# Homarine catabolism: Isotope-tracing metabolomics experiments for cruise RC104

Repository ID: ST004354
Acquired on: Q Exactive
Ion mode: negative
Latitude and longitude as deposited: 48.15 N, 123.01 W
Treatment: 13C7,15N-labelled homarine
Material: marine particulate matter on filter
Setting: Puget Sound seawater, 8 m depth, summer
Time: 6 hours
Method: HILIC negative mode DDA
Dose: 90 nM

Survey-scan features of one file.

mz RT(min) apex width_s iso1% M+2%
229.084 22.57 2.2e4 29 - -
256.911 22.57 1.9e4 13 - -
172.070 22.57 1.5e4 23 - -
160.949 22.57 1.4e4 13 - -
103.029 22.57 1.3e4 12 - -
212.131 22.59 3.3e4 81 - -
157.011 22.59 1.6e4 11 - -
212.026 22.62 1.6e4 22 - -
238.908 22.62 1.3e4 13 - -
220.916 22.64 2.5e4 26 - -
61.003 22.64 1.7e4 32 - -
174.965 22.66 3.3e4 161 - -
134.972 22.66 1.7e4 54 - -
100.998 22.66 1.6e4 20 - -
61.002 22.66 1.3e4 35 - -
174.041 22.66 1.3e4 17 - -
132.029 22.66 1.2e4 15 - -
207.953 22.69 1.6e4 12 - -
300.905 22.69 1.6e4 8 - -
182.955 22.69 1.3e4 13 - -
101.034 22.70 6.8e4 127 - -
224.918 22.70 2.0e4 64 - -
164.057 22.70 2.0e4 15 - -
246.099 22.70 1.8e4 19 - -
61.005 22.70 1.6e4 13 - -
237.089 22.70 1.3e4 6 - -
195.052 22.70 1.3e4 9 - -
122.043 22.75 1.8e4 9 - -
137.071 22.75 1.7e4 21 - -
139.014 22.77 2.1e4 20 - -
274.881 22.80 2.2e4 31 - -
265.910 22.80 1.6e4 13 - -
158.054 22.80 1.4e4 12 - -
211.280 22.81 4.2e4 13 - -
172.970 22.84 5.3e4 237 - -
134.984 22.84 2.9e4 60 - -
256.911 22.84 1.9e4 11 - -
158.955 22.84 1.7e4 36 - -
291.869 22.84 1.7e4 22 - -
224.927 22.84 1.4e4 8 - -
147.019 22.84 1.3e4 29 - -
245.914 22.86 1.4e4 11 - -
154.980 22.86 1.3e4 31 - -
208.941 22.88 4.1e4 58 - -
131.044 22.88 2.2e4 16 - -
160.964 22.88 1.8e4 73 - -
93.000 22.88 1.7e4 70 - -
292.923 22.88 1.4e4 14 - -
105.935 22.88 1.3e4 49 - -
240.089 22.88 1.3e4 26 - -
131.997 22.88 1.3e4 20 - -
192.963 22.90 2.0e4 34 - -
241.907 22.90 1.9e4 53 - -
212.026 22.90 1.5e4 24 - -
108.032 22.90 1.4e4 21 - -
195.052 22.90 1.3e4 5 - -
125.054 22.90 1.3e4 17 - -
211.280 22.93 3.3e4 15 - -
154.971 22.93 2.9e4 46 - -
215.993 22.93 2.2e4 35 - -
90.932 22.93 1.4e4 15 - -
94.913 22.95 2.1e4 36 - -
282.898 22.98 1.6e4 10 - -
259.095 22.98 1.5e4 8 - -
157.011 23.00 1.9e4 20 - -
322.862 23.02 2.3e4 25 - -
207.953 23.02 2.3e4 31 - -
199.170 23.02 1.6e4 115 - -
250.894 23.02 1.3e4 14 - -
134.046 23.04 1.7e4 8 - -
284.942 23.04 1.5e4 24 - -
61.020 23.04 1.3e4 15 - -
61.015 23.07 2.5e4 40 - -
262.902 23.07 2.1e4 43 - -
114.055 23.07 1.4e4 15 - -
116.958 23.09 2.0e4 56 - -
163.070 23.09 1.8e4 10 - -
143.915 23.09 1.6e4 32 - -
61.004 23.09 1.3e4 9 - -
152.983 23.10 8.1e4 274 - -
61.016 23.10 3.6e4 29 - -
211.917 23.10 3.1e4 42 - -
261.891 23.10 2.6e4 33 - -
146.046 23.10 2.4e4 27 - -
199.073 23.10 2.0e4 57 - -
174.030 23.10 1.8e4 9 - -
134.054 23.10 1.8e4 9 - -
61.009 23.10 1.4e4 12 - -
190.081 23.10 1.4e4 8 - -
253.902 23.13 4.2e4 33 - -
174.940 23.13 2.8e4 35 - -
338.896 23.13 2.0e4 16 - -
109.076 23.13 1.6e4 12 - -
171.138 23.13 1.6e4 16 - -
211.280 23.15 3.6e4 6 - -
133.984 23.15 3.4e4 68 - -
225.089 23.15 2.0e4 40 - -
148.014 23.15 1.5e4 7 - -
110.071 23.15 1.5e4 7 - -
162.041 23.15 1.4e4 8 - -
76.990 23.18 9.9e4 149 - -
172.976 23.18 5.5e4 44 - -
212.019 23.18 3.0e4 9 - -
274.922 23.18 1.5e4 10 - -
112.022 23.18 1.4e4 12 - -
168.960 23.20 1.0e5 345 - -
164.939 23.20 8.9e4 68 - -
190.918 23.20 6.7e4 114 - -
303.876 23.20 3.2e4 19 - -
190.974 23.20 2.3e4 25 - -
161.035 23.20 1.7e4 13 - -
154.980 23.20 1.5e4 8 - -
125.054 23.20 1.5e4 13 - -
94.963 23.22 6.1e4 230 - -
138.913 23.22 3.2e4 34 - -
98.966 23.24 8.4e4 52 - -
206.952 23.24 7.5e4 56 - -
134.972 23.24 1.4e4 11 - -
283.880 23.26 3.1e4 26 - -
346.877 23.26 2.0e4 7 - -
224.918 23.28 2.1e4 16 - -
136.039 23.28 1.8e4 9 - -
122.054 23.28 1.8e4 19 - -
119.048 23.28 1.7e4 31 - -
198.956 23.28 1.4e4 37 - -
75.993 23.30 8.8e4 74 - -
143.045 23.30 3.7e4 19 - -
173.977 23.30 2.1e4 23 - -
227.057 23.30 1.4e4 39 - -
87.019 23.33 8.0e4 31 - -
314.881 23.33 4.9e4 43 - -
286.888 23.33 3.1e4 49 - -
61.021 23.33 2.1e4 23 - -
61.003 23.33 2.1e4 27 - -
143.070 23.33 2.0e4 28 - -
202.062 23.33 1.8e4 14 - -
188.093 23.33 1.8e4 12 - -
226.951 23.33 1.3e4 12 - -
94.963 23.35 6.3e4 37 - -
214.933 23.35 4.4e4 22 - -
236.914 23.35 1.8e4 11 - -
176.046 23.37 8.8e4 24 - -
106.048 23.37 2.8e4 43 - -
151.014 23.37 2.6e4 14 - -
93.018 23.37 2.5e4 12 - -
131.060 23.37 2.1e4 14 - -
211.280 23.39 3.1e4 13 - -
61.115 23.41 2.6e4 10 - -
92.966 23.41 2.4e4 31 - -
103.039 23.41 1.7e4 51 - -
296.882 23.41 1.3e4 14 - -
134.960 23.43 4.8e4 23 - -
61.998 23.43 2.6e4 26 - -
61.026 23.43 2.4e4 57 - -
274.095 23.44 1.5e4 9 - -
227.057 23.47 2.1e4 16 - -
132.031 23.47 1.7e4 16 - -
151.033 23.49 1.9e4 16 - -
124.059 23.51 2.8e4 37 - -
322.862 23.51 2.5e4 14 - -
80.013 23.52 2.8e4 7 - -
181.061 23.52 2.8e4 26 - -
118.029 23.52 1.9e4 8 - -
182.027 23.52 1.5e4 14 - -
163.070 23.55 2.6e4 11 - -
160.953 23.55 2.4e4 19 - -
120.032 23.55 2.1e4 18 - -
141.965 23.55 2.0e4 17 - -
180.060 23.55 1.8e4 9 - -
77.013 23.57 3.2e4 10 - -
117.029 23.57 2.9e4 22 - -
183.067 23.57 2.9e4 28 - -
212.132 23.57 2.7e4 18 - -
170.046 23.57 2.2e4 40 - -
121.014 23.57 1.8e4 23 - -
200.094 23.59 4.6e4 8 - -
241.084 23.59 3.1e4 29 - -
255.100 23.59 2.8e4 51 - -
215.068 23.59 2.1e4 8 - -
142.014 23.59 2.1e4 8 - -
171.138 23.59 1.6e4 18 - -
106.016 23.60 4.9e4 23 - -
63.999 23.60 3.4e4 22 - -
61.002 23.60 1.9e4 7 - -
219.052 23.62 5.9e4 27 - -
217.084 23.62 2.3e4 14 - -
211.083 23.62 2.3e4 21 - -
215.093 23.62 2.2e4 10 - -
129.045 23.62 1.8e4 17 - -
143.035 23.65 4.3e4 33 - -
61.026 23.65 3.2e4 9 - -
193.036 23.65 2.9e4 29 - -
117.029 23.66 3.5e4 8 - -
208.084 23.66 2.6e4 13 - -
169.025 23.66 2.2e4 8 - -
186.078 23.68 7.7e4 83 - -
226.073 23.68 3.9e4 28 - -
211.281 23.68 3.5e4 22 - -
256.911 23.68 2.9e4 21 - -
121.998 23.68 2.5e4 15 - -
